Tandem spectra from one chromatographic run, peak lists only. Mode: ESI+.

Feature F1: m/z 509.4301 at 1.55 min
154.1830:29 356.2910:100 357.3166:6 478.3833:22

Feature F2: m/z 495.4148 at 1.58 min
140.0861:94 154.0606:22 342.2922:72 356.3489:100 410.9888:6 436.1916:4 437.0298:12 439.4234:9 464.4211:31 477.3884:10

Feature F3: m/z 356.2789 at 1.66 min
81.0673:16 95.0755:10 123.0720:94 140.0154:100 154.0809:30 184.8276:14 199.1828:19 220.8826:8 270.9300:4 298.9627:9 311.3691:10 325.2287:10 338.1953:7 339.1182:8

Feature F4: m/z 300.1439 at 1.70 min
106.0964:21 199.0512:32 200.0680:37 213.9466:35 214.9362:13 240.1588:15 240.8185:6 242.1218:37 244.2099:11 256.0476:14 257.7398:5 277.0511:8 282.1274:70 283.0857:100

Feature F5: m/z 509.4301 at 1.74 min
154.0545:32 356.2064:100 478.3275:28

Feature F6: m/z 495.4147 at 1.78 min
140.0689:80 154.1564:24 342.3413:85 356.3316:100 357.3354:9 410.2149:4 435.0368:5 437.1210:7 438.0255:6 439.2451:16 464.4159:34 477.1194:10 478.4039:7 484.8557:6 486.4183:5

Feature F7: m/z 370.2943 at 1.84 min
95.0744:5 123.0038:89 154.0873:33 199.0684:22 217.0916:9 339.2933:8 370.2983:100

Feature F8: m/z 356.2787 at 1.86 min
81.1110:16 122.9907:100 140.1158:83 154.1223:26 185.0331:11 199.1219:9 216.9314:5 256.9685:5 270.9418:6 271.9395:9 314.0134:5 325.3315:5 338.2674:5 339.1907:7

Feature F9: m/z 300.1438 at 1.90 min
136.1286:14 190.0914:6 199.0443:5 200.0835:15 242.0082:29 256.0132:5 257.0307:7 262.7628:6 283.3176:50 300.1442:100

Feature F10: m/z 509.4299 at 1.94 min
154.0780:30 356.2933:100 478.3683:31

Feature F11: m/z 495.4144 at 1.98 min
123.1398:15 139.9974:75 154.0978:18 342.3077:70 356.2471:100 410.0005:5 434.9504:7 437.0303:7 439.2053:8 464.3240:36 465.6624:5 477.2650:15 478.3229:4

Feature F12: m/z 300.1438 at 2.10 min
106.0614:29 124.1171:27 142.9662:51 184.1191:16 199.2360:27 200.0605:41 224.7799:61 228.0251:21 232.2498:25 239.2085:19 240.8555:41 254.2097:98 255.1393:20 256.2322:77 280.9833:45 282.1484:100

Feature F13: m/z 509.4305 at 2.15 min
154.0513:31 356.2950:100 478.3274:28 500.7315:4

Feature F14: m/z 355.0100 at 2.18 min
103.0812:4 199.0688:5 217.9470:5 229.2751:13 255.1990:11 267.1447:5 293.0948:51 295.0823:42 297.3521:5 300.0205:5 309.0499:100 311.0854:26 336.9905:89 338.0810:23

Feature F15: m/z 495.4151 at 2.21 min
123.0571:9 140.0630:100 154.1073:34 342.2693:90 356.2782:99 394.9615:7 397.0459:24 398.1639:35 436.0280:8 452.1491:8 464.3388:48 465.5442:11 476.4655:6 477.5118:45 478.2964:22 486.6586:84 487.2975:28 488.9243:9

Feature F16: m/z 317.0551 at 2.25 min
137.0652:7 257.0387:7 270.9278:100 289.0065:57 299.1015:84 301.1271:5

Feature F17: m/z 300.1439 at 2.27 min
164.1465:6 220.9363:6 232.2494:5 237.1166:6 238.8559:6 241.0517:8 242.2014:6 254.1892:6 255.2048:8 256.1822:67 257.1609:6 260.0919:7 265.1505:12 268.1641:14 271.1546:7 282.2922:63 283.2585:100 291.2727:15

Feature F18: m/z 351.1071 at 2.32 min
127.1236:26 171.0765:56 172.0885:83 210.1069:43 211.1642:34 213.2137:12 218.1500:33 219.2531:41 233.1406:15 245.0632:22 275.3164:13 283.2777:12 288.0929:26 293.1323:50 304.2144:38 307.0884:45 332.2447:41 333.2624:100

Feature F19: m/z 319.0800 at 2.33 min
110.0644:6 166.0507:7 188.0704:29 201.0544:30 202.0579:26 214.0866:5 242.0832:4 256.0964:100 261.1320:6 272.0530:15 273.1220:8 274.1069:8 284.0909:37 290.0638:22 291.0661:6 300.0487:8 301.1185:15 302.1019:95

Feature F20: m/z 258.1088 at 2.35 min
104.1067:100 124.9996:5 184.0732:10 258.1127:55

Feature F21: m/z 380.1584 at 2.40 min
97.0047:14 101.0588:7 119.0698:10 167.0470:8 177.8367:4 197.0572:66 215.0678:100 243.0174:24 244.0609:4 261.0313:6 289.0638:5 293.0539:15 300.1542:5 333.9865:6

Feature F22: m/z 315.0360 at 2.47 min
218.9877:7 282.9384:100 287.0703:17 297.0558:36 298.1249:7

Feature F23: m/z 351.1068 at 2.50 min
159.9564:12 171.1196:100 172.1210:27 211.9907:11 233.1565:12 283.0042:17 304.3095:12

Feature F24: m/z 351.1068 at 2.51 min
143.0150:11 144.0607:13 171.1538:77 172.1707:90 192.0772:6 210.0810:23 211.0510:21 218.1367:100 219.1957:29 237.8371:4 274.1162:7 290.8251:6 293.0290:60 304.2574:10 329.2645:25 330.2068:4 333.1252:54 334.2123:5

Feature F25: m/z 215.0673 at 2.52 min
71.0625:7 83.0289:17 96.9524:11 101.0157:23 118.9586:100 164.9765:11

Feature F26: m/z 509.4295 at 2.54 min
154.0923:29 356.2482:100 478.3436:29

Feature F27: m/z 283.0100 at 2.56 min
89.0408:64 133.0204:100 177.0807:98 195.1230:21 221.1908:10 239.2254:10 265.2609:12

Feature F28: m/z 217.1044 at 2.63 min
97.1115:14 101.0611:20 107.0798:6 114.0769:23 115.0666:9 118.9348:37 120.9741:11 128.9606:15 130.9453:15 132.9586:13 143.1127:6 158.1350:15 172.8915:6 175.1091:7 177.0235:11 185.0883:22 189.0592:7 199.1210:100

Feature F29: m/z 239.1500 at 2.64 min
133.0857:100 151.0340:5 151.0963:9 177.1119:11 195.1223:8 239.1497:20

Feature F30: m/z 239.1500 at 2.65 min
89.0651:35 133.0024:100 151.0724:10 177.0663:29 195.1097:9 221.1447:7

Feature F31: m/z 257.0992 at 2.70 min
117.0182:91 140.0995:23 142.0531:16 144.0596:9 144.9294:9 153.0938:9 154.0718:12 159.1125:98 175.1370:13 180.8335:14 183.2072:13 195.2335:25 211.0759:100 225.0902:92 227.2175:11 229.2834:14 238.1967:21 240.2349:10

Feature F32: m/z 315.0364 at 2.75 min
85.0364:6 187.1619:5 219.0533:10 233.1996:9 255.0814:30 256.0728:6 269.1547:5 283.0490:100 287.1778:15 297.1054:30 298.2150:5

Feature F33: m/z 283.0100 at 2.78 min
89.0225:59 132.9484:82 177.0294:100 185.0012:5 195.1100:22 221.0921:12 239.1514:17 241.1486:5 251.0569:7 255.1441:7 265.0781:32 266.0454:8

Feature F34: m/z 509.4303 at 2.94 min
154.0854:25 356.2686:100 357.3379:5 478.3477:34

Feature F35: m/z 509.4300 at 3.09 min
122.9904:4 154.0774:34 356.2861:100 357.2423:4 478.4036:36 491.3969:5

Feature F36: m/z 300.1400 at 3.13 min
240.8810:8 259.2415:6 283.2209:100 284.1867:5

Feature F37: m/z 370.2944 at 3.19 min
81.1049:6 98.1191:9 123.0252:100 154.0690:41 199.0642:28 217.1845:11 339.2035:7 352.1683:5 353.2113:8

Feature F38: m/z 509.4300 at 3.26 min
154.0598:28 356.2968:100 478.3806:21

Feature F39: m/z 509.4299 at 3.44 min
154.0445:30 356.2798:100 478.3665:29 491.3190:7

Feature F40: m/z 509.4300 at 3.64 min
154.0880:29 356.2761:100 478.3611:29 491.4904:4

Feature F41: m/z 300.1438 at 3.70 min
168.1422:4 240.0626:7 241.0977:5 242.8809:4 282.0808:18 283.1768:100

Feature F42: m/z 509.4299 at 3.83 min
154.0383:34 356.1991:100 478.3070:29 491.3096:10

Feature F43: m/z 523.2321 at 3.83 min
96.9167:41 146.0765:43 164.1034:39 199.8874:37 302.7506:39 438.2646:86 465.1837:90 504.4997:100

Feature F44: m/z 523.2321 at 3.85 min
168.1414:5 220.8217:4 240.2495:7 341.2998:6 391.2283:4 438.1681:7 462.9745:11 465.1220:100 479.2959:9 486.9980:4 491.4991:7 504.3370:27 505.2242:34 506.2891:12

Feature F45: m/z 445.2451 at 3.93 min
91.9243:15 195.1333:14 333.0129:17 337.3042:16 385.3108:26 399.3246:38 409.3097:52 414.1499:16 427.3189:100

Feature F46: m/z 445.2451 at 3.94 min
333.2715:5 347.3049:6 385.2535:9 387.2168:5 399.2201:11 401.3183:12 409.2805:32 427.4015:100 428.3301:5 429.1068:11

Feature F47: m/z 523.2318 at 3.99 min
463.1522:7 464.5340:4 465.1483:100 504.4670:13 505.3708:12

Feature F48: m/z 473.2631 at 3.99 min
119.0852:27 203.9491:11 210.9898:12 257.7664:12 268.7469:11 327.2283:14 357.1501:16 361.7302:10 409.1757:100 427.0946:11 437.3378:25 452.5116:14 455.3505:47

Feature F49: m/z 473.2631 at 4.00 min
357.3455:6 363.3143:5 377.3740:10 379.3278:9 389.2821:5 391.2363:9 409.2849:6 413.1246:17 415.1529:8 417.2817:6 419.3445:11 427.2811:15 429.2765:6 437.3467:69 438.1413:5 441.3531:6 454.3797:8 455.4211:100

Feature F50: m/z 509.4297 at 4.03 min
123.0049:4 154.0494:28 356.2530:100 357.2041:5 478.3682:31 491.3199:12

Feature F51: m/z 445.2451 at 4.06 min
122.9865:21 172.8985:13 221.2253:17 227.2170:8 240.8949:7 311.3203:10 327.1008:7 331.2461:11 333.1498:20 341.0308:9 353.3134:10 383.4382:7 385.1741:23 399.4725:19 400.7720:11 409.2284:39 427.3795:100 429.1234:24

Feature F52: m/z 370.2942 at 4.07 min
97.9434:7 122.9913:100 154.0338:40 190.1263:7 199.0394:29 217.1732:11 339.2077:5

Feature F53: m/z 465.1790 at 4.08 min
331.1912:4 387.2031:67 409.1466:38 433.1577:100

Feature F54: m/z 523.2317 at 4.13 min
465.0892:100 485.1442:6 504.5558:12 505.2370:4

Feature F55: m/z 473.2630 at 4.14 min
119.0854:19 354.9042:16 357.1472:27 375.1523:17 409.1733:100

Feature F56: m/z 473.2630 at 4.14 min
241.2932:37 262.2561:30 263.2781:19 277.0531:18 341.2423:15 373.4084:29 377.2233:16 391.1361:20 409.0530:61 413.0760:41 415.1212:35 417.0806:17 429.1814:19 437.3195:78 454.2253:22 455.2472:100 456.2392:23 473.2651:94

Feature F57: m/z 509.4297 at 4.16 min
154.0271:26 356.2119:100 478.3124:25 491.1835:8

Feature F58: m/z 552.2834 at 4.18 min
101.0203:5 164.9198:9 236.0288:5 331.1301:48 369.1815:7 377.0888:26 387.1926:84 409.1165:33 418.1704:6 433.1527:100 465.1791:90 516.3699:5

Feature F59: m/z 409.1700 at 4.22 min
117.0097:1 313.1195:3 321.0286:1 331.1299:17 377.0909:17 391.1065:1 409.1742:100

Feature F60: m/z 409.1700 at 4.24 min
331.1641:62 377.1021:100 409.1719:13

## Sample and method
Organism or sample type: Homo sapiens
Instrument: LTQ Velos ETD
Method: LC-MS/MS lipidomics positive mode
Clinical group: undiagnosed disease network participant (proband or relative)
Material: blood plasma
Project: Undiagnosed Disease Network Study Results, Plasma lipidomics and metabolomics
